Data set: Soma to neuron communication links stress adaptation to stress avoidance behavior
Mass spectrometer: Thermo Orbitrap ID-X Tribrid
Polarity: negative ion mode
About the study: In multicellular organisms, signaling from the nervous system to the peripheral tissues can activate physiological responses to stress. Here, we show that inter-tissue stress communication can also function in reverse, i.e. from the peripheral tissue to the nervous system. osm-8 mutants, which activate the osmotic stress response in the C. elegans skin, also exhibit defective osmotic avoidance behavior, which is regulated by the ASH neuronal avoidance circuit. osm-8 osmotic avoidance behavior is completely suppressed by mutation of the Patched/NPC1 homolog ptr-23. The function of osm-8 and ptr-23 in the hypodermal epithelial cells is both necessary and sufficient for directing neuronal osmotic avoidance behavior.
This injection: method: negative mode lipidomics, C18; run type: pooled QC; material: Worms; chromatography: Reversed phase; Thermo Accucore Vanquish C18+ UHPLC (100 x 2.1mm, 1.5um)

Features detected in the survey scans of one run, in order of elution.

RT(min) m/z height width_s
17.22 752.5499 1.5e5 8
17.22 709.6342 1.4e5 6
17.22 696.5771 1.3e5 5
17.22 780.6349 1.2e5 8
17.22 740.5134 1.1e5 6
17.22 641.0900 1.1e5 27
17.22 742.6196 1.0e5 14
17.22 416.0216 1.0e5 26
17.22 752.6403 8.9e4 6
17.22 301.2171 6.3e4 95
17.22 325.1292 6.0e4 46
17.24 717.5668 3.8e5 9
17.24 772.5368 3.2e5 6
17.24 805.6164 3.2e5 6
17.24 714.5873 2.4e5 6
17.24 297.0470 1.9e5 8
17.24 710.5927 1.6e5 8
17.24 786.6088 1.4e5 6
17.24 740.6039 1.2e5 9
17.24 846.6039 9.2e4 8
17.24 731.5511 8.0e4 9
17.29 822.6002 1.4e5 6
17.29 757.6215 6.9e4 6
17.29 403.1605 4.6e4 49
17.32 690.5800 2.7e5 6
17.32 513.4885 2.0e5 5
17.32 941.6918 1.9e5 6
17.32 776.6397 1.7e5 6
17.32 413.2177 7.9e4 50
17.32 369.1551 6.3e4 85
17.34 758.6143 3.5e5 8
17.34 709.6175 1.3e5 9
17.34 817.6554 9.2e4 6
17.34 892.7146 7.8e4 12
17.34 741.6261 7.6e4 9
17.34 648.5927 7.1e4 6
17.34 315.1084 6.1e4 58
17.34 367.2851 5.3e4 24
17.34 343.2486 4.9e4 27
17.34 531.3172 4.9e4 47
17.34 543.2808 4.8e4 17
17.34 429.1763 4.6e4 27
17.34 399.2748 4.6e4 58
17.34 349.1863 4.5e4 26
17.37 768.5914 3.7e5 8
17.37 680.5828 2.8e5 6
17.37 934.6976 2.7e5 8
17.37 387.2020 1.7e5 152
17.37 449.2025 8.1e4 58
17.37 311.1499 7.3e4 56
17.37 385.2592 6.8e4 122
17.37 461.2752 6.6e4 152
17.37 443.2647 6.4e4 58
17.37 855.5972 6.1e4 11
17.37 744.6352 6.0e4 8
17.37 545.2963 5.5e4 18
17.37 359.1344 5.5e4 58
17.37 272.1219 5.2e4 172
17.37 432.2317 5.2e4 27
17.37 280.2362 5.2e4 27
17.37 353.1965 5.2e4 53
17.37 341.2693 5.2e4 59
17.37 591.3384 5.0e4 17
17.37 448.2268 4.9e4 20
17.37 418.2160 4.9e4 56
17.37 487.2181 4.7e4 26
17.37 575.3070 4.7e4 23
17.37 339.2537 4.5e4 29
17.37 429.2853 4.4e4 12
17.37 453.2339 4.4e4 30
17.40 826.5934 3.0e5 11
17.40 972.6431 2.6e5 8
17.40 824.5779 2.0e5 8
17.40 1000.7357 1.6e5 6
17.40 333.1917 8.4e4 155
17.40 383.2799 8.2e4 56
17.40 347.1344 7.3e4 117
17.40 549.2916 6.9e4 26
17.40 369.1914 6.6e4 53
17.40 274.1375 6.3e4 26
17.40 509.2601 6.1e4 44
17.40 339.1446 5.8e4 27
17.40 393.2127 5.7e4 69
17.40 441.3218 5.6e4 18
17.40 299.2226 5.5e4 27
17.40 399.1656 5.1e4 27
17.40 411.3476 5.0e4 24
17.40 385.2955 4.7e4 17
17.40 390.1846 4.7e4 34
17.40 415.2697 4.4e4 27
17.42 749.5871 2.5e5 5
17.42 445.2076 9.8e4 78
17.42 487.2545 7.0e4 146
17.42 325.2018 6.8e4 159
17.42 385.2228 6.8e4 56
17.42 475.2181 6.5e4 152
17.42 471.2596 6.1e4 58
17.42 357.2278 5.9e4 29
17.42 475.2907 5.5e4 55
17.42 297.2070 5.1e4 47
